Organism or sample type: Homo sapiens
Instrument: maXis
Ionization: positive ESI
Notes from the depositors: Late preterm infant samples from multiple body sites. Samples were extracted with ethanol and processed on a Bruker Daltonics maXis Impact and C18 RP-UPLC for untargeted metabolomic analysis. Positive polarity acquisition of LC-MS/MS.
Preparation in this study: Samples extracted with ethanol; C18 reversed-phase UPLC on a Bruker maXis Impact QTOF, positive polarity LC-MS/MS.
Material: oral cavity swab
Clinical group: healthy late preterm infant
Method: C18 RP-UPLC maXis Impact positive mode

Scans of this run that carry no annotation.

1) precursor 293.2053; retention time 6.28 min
| m/z | rel. int. |
|---|---|
| 293.205 | 999 |
| 151.110 | 348 |
| 215.019 | 256 |
| 197.007 | 182 |
| 105.031 | 112 |
| 179.000 | 90 |
| 95.049 | 81 |
| 121.062 | 78 |
| 165.124 | 52 |
| 285.058 | 44 |
| 237.141 | 44 |
| 109.062 | 40 |
| 81.069 | 40 |
| 105.069 | 40 |
| 91.052 | 38 |
| 149.059 | 36 |
| 149.094 | 36 |
| 223.128 | 35 |
| 131.084 | 35 |
| 152.114 | 35 |
| 79.053 | 34 |
| 137.090 | 34 |
| 107.047 | 31 |
| 160.988 | 31 |
| 119.084 | 30 |
| 177.126 | 30 |
| 275.194 | 27 |
| 123.079 | 26 |
| 93.070 | 25 |
| 108.056 | 25 |
| 241.035 | 24 |
| 95.083 | 23 |
| 133.099 | 23 |
| 174.991 | 22 |
| 107.082 | 21 |
| 164.114 | 21 |

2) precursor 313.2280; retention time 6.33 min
| m/z | rel. int. |
|---|---|
| 149.057 | 999 |
| 105.032 | 375 |
| 313.228 | 160 |
| 150.060 | 58 |
| 293.205 | 50 |

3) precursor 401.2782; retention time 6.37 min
| m/z | rel. int. |
|---|---|
| 401.278 | 999 |
| 345.137 | 52 |
| 149.057 | 27 |
| 289.072 | 12 |
| 271.066 | 12 |
| 399.174 | 11 |
| 346.142 | 10 |
| 105.032 | 10 |
| 197.010 | 7 |
| 156.078 | 7 |
| 215.016 | 6 |
| 285.058 | 6 |

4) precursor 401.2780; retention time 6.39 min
| m/z | rel. int. |
|---|---|
| 401.278 | 999 |
| 156.077 | 199 |
| 399.176 | 153 |
| 155.070 | 114 |
| 212.139 | 81 |
| 204.039 | 57 |
| 157.083 | 48 |
| 154.062 | 40 |
| 149.057 | 26 |
| 105.031 | 25 |
| 123.077 | 25 |
| 213.144 | 23 |
| 187.059 | 22 |
| 333.199 | 22 |
| 345.135 | 16 |
| 169.084 | 16 |
| 228.132 | 15 |
| 124.083 | 13 |
| 170.092 | 12 |
| 335.216 | 12 |
| 215.016 | 9 |
| 244.127 | 9 |
| 186.031 | 8 |

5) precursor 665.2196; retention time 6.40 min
| m/z | rel. int. |
|---|---|
| 351.112 | 999 |
| 337.097 | 772 |
| 352.115 | 193 |
| 338.098 | 133 |

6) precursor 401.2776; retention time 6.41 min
| m/z | rel. int. |
|---|---|
| 401.278 | 999 |
| 156.077 | 162 |
| 155.070 | 105 |
| 399.176 | 92 |
| 212.139 | 42 |
| 204.039 | 38 |
| 154.062 | 33 |
| 157.083 | 33 |
| 149.057 | 27 |
| 105.032 | 20 |
| 123.077 | 19 |
| 213.144 | 17 |
| 169.083 | 15 |
| 333.201 | 14 |
| 187.059 | 13 |
| 124.084 | 13 |
| 215.016 | 13 |
| 170.090 | 12 |
| 228.130 | 9 |
| 129.066 | 8 |
| 335.216 | 8 |
| 163.073 | 7 |
| 205.045 | 7 |
| 197.089 | 7 |

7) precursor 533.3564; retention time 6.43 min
| m/z | rel. int. |
|---|---|
| 533.356 | 999 |
| 149.056 | 311 |
| 531.351 | 120 |
| 150.059 | 28 |
| 193.083 | 28 |
| 105.031 | 26 |
| 351.136 | 17 |
| 530.345 | 15 |

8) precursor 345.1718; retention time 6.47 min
| m/z | rel. int. |
|---|---|
| 345.172 | 999 |
| 289.111 | 540 |
| 105.031 | 406 |
| 163.072 | 405 |
| 233.050 | 188 |
| 215.041 | 117 |
| 290.112 | 62 |
| 164.073 | 52 |
| 228.972 | 43 |
| 106.036 | 41 |
| 149.055 | 33 |
| 210.964 | 24 |
| 158.980 | 22 |

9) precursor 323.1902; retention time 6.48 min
| m/z | rel. int. |
|---|---|
| 136.997 | 999 |
| 155.007 | 126 |
| 109.003 | 107 |

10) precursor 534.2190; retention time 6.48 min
| m/z | rel. int. |
|---|---|
| 149.056 | 999 |
| 105.032 | 109 |
| 531.350 | 94 |
| 150.060 | 93 |
| 193.082 | 87 |
| 532.356 | 45 |

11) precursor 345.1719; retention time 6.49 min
| m/z | rel. int. |
|---|---|
| 105.031 | 999 |
| 163.072 | 962 |
| 345.171 | 387 |
| 289.110 | 171 |
| 164.074 | 101 |
| 149.055 | 97 |
| 233.051 | 83 |
| 343.218 | 77 |
| 106.035 | 74 |
| 215.020 | 72 |
| 147.116 | 59 |
| 105.068 | 42 |

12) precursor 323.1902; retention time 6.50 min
| m/z | rel. int. |
|---|---|
| 136.996 | 999 |
| 109.003 | 130 |
| 155.007 | 110 |
| 211.068 | 42 |
| 215.018 | 41 |

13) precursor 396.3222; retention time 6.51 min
| m/z | rel. int. |
|---|---|
| 296.288 | 999 |
| 149.057 | 120 |
| 89.059 | 118 |
| 297.295 | 97 |
| 329.195 | 92 |
| 215.019 | 86 |
| 379.298 | 77 |
| 311.182 | 65 |
| 105.031 | 60 |
| 105.068 | 54 |
| 81.069 | 48 |
| 197.008 | 47 |
| 380.304 | 47 |
| 101.019 | 46 |
| 239.147 | 45 |

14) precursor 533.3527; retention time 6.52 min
| m/z | rel. int. |
|---|---|
| 533.355 | 999 |
| 149.056 | 428 |
| 531.351 | 295 |
| 415.270 | 71 |
| 150.060 | 58 |
| 193.082 | 53 |
| 105.031 | 44 |
| 457.278 | 26 |
| 530.338 | 24 |
| 473.311 | 23 |
| 416.276 | 19 |
| 93.069 | 18 |

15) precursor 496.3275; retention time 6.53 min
| m/z | rel. int. |
|---|---|
| 184.069 | 999 |
| 104.105 | 259 |
| 496.327 | 193 |
| 185.073 | 101 |
| 124.996 | 80 |
| 313.266 | 63 |
| 478.321 | 56 |
| 261.100 | 50 |

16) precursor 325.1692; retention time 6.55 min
| m/z | rel. int. |
|---|---|
| 156.986 | 999 |
| 138.976 | 619 |
| 98.982 | 427 |
| 136.996 | 314 |
| 110.982 | 246 |
| 215.016 | 65 |
| 105.031 | 59 |
| 213.046 | 54 |
| 155.006 | 49 |

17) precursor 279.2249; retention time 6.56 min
| m/z | rel. int. |
|---|---|
| 95.084 | 999 |
| 81.068 | 910 |
| 93.069 | 307 |
| 67.054 | 246 |
| 215.015 | 245 |
| 109.099 | 225 |
| 91.053 | 169 |
| 79.053 | 165 |
| 121.099 | 151 |
| 135.112 | 149 |
| 107.083 | 141 |
| 131.080 | 131 |
| 119.084 | 122 |
| 137.129 | 115 |
| 145.097 | 112 |
| 197.006 | 105 |
| 149.092 | 104 |
| 173.129 | 102 |
| 95.047 | 95 |
| 123.114 | 95 |
| 105.066 | 83 |
| 149.127 | 83 |
| 105.034 | 77 |
| 159.114 | 75 |
| 96.087 | 73 |
| 219.202 | 69 |
| 133.097 | 61 |
| 146.100 | 60 |
| 163.109 | 57 |
| 135.078 | 54 |
| 147.113 | 53 |
| 175.143 | 50 |

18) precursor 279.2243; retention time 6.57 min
| m/z | rel. int. |
|---|---|
| 95.083 | 999 |
| 81.068 | 972 |
| 109.098 | 462 |
| 79.053 | 320 |
| 93.068 | 312 |
| 67.053 | 287 |
| 121.098 | 268 |
| 135.114 | 230 |
| 131.081 | 220 |
| 215.019 | 195 |
| 107.083 | 175 |
| 147.113 | 145 |
| 91.053 | 128 |
| 123.114 | 126 |
| 135.079 | 122 |
| 133.100 | 115 |
| 149.128 | 115 |
| 105.069 | 94 |
| 173.129 | 94 |
| 96.086 | 89 |
| 137.128 | 87 |
| 82.071 | 72 |
| 177.123 | 69 |
| 197.006 | 68 |
| 159.113 | 67 |
| 69.069 | 65 |
| 117.068 | 64 |
| 97.063 | 63 |
| 149.093 | 60 |
| 95.048 | 58 |
| 124.996 | 55 |
| 151.148 | 54 |
| 161.129 | 54 |
| 105.035 | 53 |
| 195.133 | 51 |
| 163.142 | 50 |

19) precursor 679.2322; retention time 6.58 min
| m/z | rel. int. |
|---|---|
| 337.095 | 999 |
| 365.126 | 620 |
| 338.098 | 202 |
| 366.129 | 146 |
| 335.180 | 135 |
| 353.190 | 107 |
| 677.316 | 66 |
| 659.306 | 61 |
| 337.189 | 59 |

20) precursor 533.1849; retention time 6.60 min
| m/z | rel. int. |
|---|---|
| 503.123 | 999 |
| 105.031 | 946 |
| 362.117 | 759 |
| 163.071 | 720 |
| 504.126 | 305 |
| 215.016 | 123 |
| 521.132 | 109 |
| 363.120 | 99 |
| 399.099 | 97 |
| 164.074 | 82 |
| 197.006 | 80 |
| 106.034 | 74 |
| 505.127 | 55 |
| 359.071 | 49 |
| 178.996 | 45 |

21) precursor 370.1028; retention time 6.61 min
| m/z | rel. int. |
|---|---|
| 105.031 | 999 |
| 163.071 | 425 |
| 253.008 | 179 |
| 209.020 | 116 |
| 106.034 | 85 |
| 150.980 | 73 |
| 164.074 | 48 |
| 212.978 | 45 |
| 357.031 | 43 |

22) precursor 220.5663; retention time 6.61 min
| m/z | rel. int. |
|---|---|
| 105.032 | 999 |
| 215.017 | 967 |
| 150.980 | 650 |
| 197.007 | 602 |
| 178.997 | 328 |
| 168.990 | 311 |
| 160.986 | 267 |
| 95.046 | 169 |
| 216.020 | 111 |
| 212.979 | 108 |
| 77.038 | 105 |
| 209.023 | 87 |
| 148.985 | 79 |
| 132.970 | 75 |
| 151.983 | 61 |
| 106.036 | 48 |
| 198.010 | 43 |
| 200.977 | 43 |
| 179.999 | 41 |

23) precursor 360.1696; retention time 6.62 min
| m/z | rel. int. |
|---|---|
| 105.031 | 999 |
| 163.071 | 947 |
| 215.017 | 133 |
| 164.074 | 92 |
| 197.007 | 77 |
| 106.034 | 74 |
| 178.997 | 42 |

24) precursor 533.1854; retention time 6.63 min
| m/z | rel. int. |
|---|---|
| 105.031 | 999 |
| 503.122 | 978 |
| 163.071 | 716 |
| 362.117 | 555 |
| 504.126 | 284 |
| 531.348 | 272 |
| 215.017 | 155 |
| 399.100 | 128 |
| 106.035 | 99 |
| 521.133 | 97 |
| 164.074 | 86 |
| 197.008 | 81 |
| 178.997 | 65 |
| 363.119 | 61 |
| 505.126 | 57 |
| 359.072 | 51 |
| 149.055 | 48 |
| 522.138 | 40 |

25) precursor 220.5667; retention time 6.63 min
| m/z | rel. int. |
|---|---|
| 105.031 | 999 |
| 215.016 | 886 |
| 150.980 | 527 |
| 197.006 | 496 |
| 178.998 | 466 |
| 168.990 | 276 |
| 95.046 | 201 |
| 209.018 | 106 |
| 151.981 | 91 |
| 212.980 | 91 |
| 160.988 | 86 |
| 77.036 | 75 |
| 164.961 | 61 |
| 216.024 | 54 |
| 169.995 | 50 |
| 116.999 | 48 |
| 126.980 | 48 |
| 148.983 | 48 |
| 106.035 | 47 |
| 200.985 | 40 |

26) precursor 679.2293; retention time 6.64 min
| m/z | rel. int. |
|---|---|
| 337.095 | 999 |
| 365.125 | 563 |
| 338.098 | 196 |
| 366.129 | 139 |
| 676.383 | 56 |
| 676.883 | 56 |

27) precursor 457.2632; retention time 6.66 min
| m/z | rel. int. |
|---|---|
| 457.263 | 999 |
| 313.154 | 16 |
| 105.029 | 13 |
| 149.055 | 9 |
| 454.172 | 8 |
| 163.072 | 7 |
| 89.058 | 6 |

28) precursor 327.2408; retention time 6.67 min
| m/z | rel. int. |
|---|---|
| 327.240 | 999 |
| 105.032 | 210 |
| 215.018 | 118 |
| 197.007 | 94 |
| 253.007 | 82 |
| 149.055 | 80 |
| 227.099 | 58 |
| 150.980 | 53 |
| 95.082 | 52 |
| 163.072 | 51 |
| 81.067 | 47 |
| 133.097 | 41 |
| 98.984 | 39 |

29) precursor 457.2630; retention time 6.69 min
| m/z | rel. int. |
|---|---|
| 457.263 | 999 |
| 454.178 | 42 |
| 455.179 | 16 |
| 313.154 | 12 |
| 105.032 | 8 |
| 149.055 | 6 |

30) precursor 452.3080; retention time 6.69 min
| m/z | rel. int. |
|---|---|
| 155.066 | 999 |
| 163.128 | 405 |
| 89.058 | 275 |
| 295.065 | 238 |
| 105.031 | 233 |
| 157.082 | 232 |
| 145.118 | 212 |
| 111.041 | 183 |
| 317.188 | 181 |
| 149.056 | 161 |
| 173.076 | 140 |
| 217.100 | 134 |
| 311.034 | 119 |
| 331.142 | 117 |
| 163.072 | 96 |
| 107.067 | 94 |
| 255.150 | 94 |
| 156.069 | 91 |
| 133.083 | 87 |
| 261.126 | 75 |
| 181.033 | 70 |
| 318.189 | 66 |
| 285.052 | 59 |
| 215.020 | 56 |
| 101.094 | 56 |
| 273.162 | 51 |
| 197.005 | 50 |
| 150.060 | 44 |
| 163.022 | 44 |
| 267.045 | 42 |

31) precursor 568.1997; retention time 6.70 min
| m/z | rel. int. |
|---|---|
| 149.056 | 999 |
| 150.059 | 105 |
| 193.080 | 100 |
| 105.031 | 91 |
| 227.169 | 67 |
| 295.064 | 56 |

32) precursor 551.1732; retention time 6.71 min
| m/z | rel. int. |
|---|---|
| 149.055 | 999 |
| 105.031 | 123 |
| 150.059 | 95 |
| 193.081 | 54 |
| 163.071 | 49 |

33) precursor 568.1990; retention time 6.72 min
| m/z | rel. int. |
|---|---|
| 149.056 | 999 |
| 227.169 | 413 |
| 340.249 | 204 |
| 199.175 | 185 |
| 105.031 | 99 |
| 193.080 | 89 |
| 150.059 | 79 |
| 86.094 | 59 |
| 228.173 | 51 |
| 341.252 | 45 |

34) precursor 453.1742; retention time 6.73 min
| m/z | rel. int. |
|---|---|
| 453.174 | 999 |
| 331.140 | 223 |
| 105.031 | 87 |
| 163.072 | 48 |
| 155.066 | 38 |
| 282.167 | 35 |
| 133.085 | 33 |
| 89.057 | 32 |
| 332.148 | 32 |
| 163.129 | 27 |
| 109.098 | 24 |
| 285.065 | 23 |
| 177.110 | 21 |
| 178.997 | 21 |
| 317.187 | 19 |
| 267.048 | 18 |
| 215.012 | 17 |
| 149.054 | 17 |
| 95.084 | 15 |
| 330.002 | 15 |
| 255.149 | 15 |
| 283.165 | 14 |
| 111.042 | 13 |
| 373.191 | 13 |

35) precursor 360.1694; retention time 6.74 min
| m/z | rel. int. |
|---|---|
| 163.071 | 999 |
| 105.031 | 933 |
| 164.074 | 101 |
| 215.016 | 83 |
| 106.034 | 64 |
| 197.007 | 56 |

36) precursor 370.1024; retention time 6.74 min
| m/z | rel. int. |
|---|---|
| 105.031 | 999 |
| 163.071 | 426 |
| 253.008 | 97 |
| 106.034 | 72 |
| 164.073 | 47 |
| 209.019 | 46 |

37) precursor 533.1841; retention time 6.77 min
| m/z | rel. int. |
|---|---|
| 163.071 | 999 |
| 105.031 | 877 |
| 503.122 | 754 |
| 362.117 | 724 |
| 399.099 | 506 |
| 301.100 | 289 |
| 521.132 | 283 |
| 504.125 | 241 |
| 381.090 | 141 |
| 215.016 | 127 |
| 400.103 | 115 |
| 164.074 | 115 |
| 363.120 | 100 |
| 197.007 | 91 |
| 149.056 | 88 |
| 522.134 | 88 |
| 106.034 | 74 |
| 505.128 | 49 |
| 178.996 | 46 |
| 240.083 | 41 |

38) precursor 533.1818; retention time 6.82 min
| m/z | rel. int. |
|---|---|
| 163.070 | 999 |
| 503.120 | 917 |
| 105.030 | 784 |
| 362.115 | 782 |
| 399.097 | 562 |
| 521.129 | 360 |
| 301.099 | 327 |
| 504.123 | 291 |
| 381.088 | 145 |
| 400.101 | 131 |
| 215.015 | 120 |
| 319.038 | 111 |
| 164.074 | 110 |
| 363.118 | 105 |
| 522.132 | 101 |
| 197.006 | 81 |
| 106.034 | 66 |
| 261.069 | 66 |
| 505.126 | 55 |
| 249.088 | 45 |
| 178.995 | 41 |
| 209.058 | 40 |

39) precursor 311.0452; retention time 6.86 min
| m/z | rel. int. |
|---|---|
| 149.054 | 999 |
| 105.030 | 697 |
| 215.015 | 241 |
| 197.004 | 94 |
| 150.980 | 88 |
| 163.069 | 79 |
| 253.005 | 76 |
| 178.999 | 66 |
| 121.097 | 51 |
| 209.018 | 50 |
| 212.976 | 47 |
| 230.989 | 45 |

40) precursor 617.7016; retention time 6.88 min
| m/z | rel. int. |
|---|---|
| 133.082 | 999 |
| 89.057 | 621 |
| 539.987 | 549 |
| 247.197 | 528 |
| 121.061 | 488 |
| 177.106 | 451 |
| 102.065 | 311 |
| 124.077 | 306 |
| 291.222 | 268 |
| 451.215 | 253 |
| 557.996 | 235 |
| 477.973 | 233 |
| 165.086 | 223 |
| 407.192 | 222 |
| 147.076 | 196 |
| 495.239 | 157 |
| 87.042 | 154 |
| 144.072 | 149 |
| 166.085 | 148 |
| 475.977 | 133 |
| 146.089 | 122 |
| 80.053 | 119 |
| 393.956 | 114 |
| 85.099 | 109 |
| 455.971 | 109 |
| 73.027 | 101 |
| 248.202 | 100 |
| 221.130 | 97 |
| 155.093 | 89 |
| 363.164 | 85 |
| 415.959 | 79 |
| 413.961 | 74 |
| 149.092 | 74 |
| 131.065 | 70 |
| 175.091 | 68 |
| 188.098 | 65 |
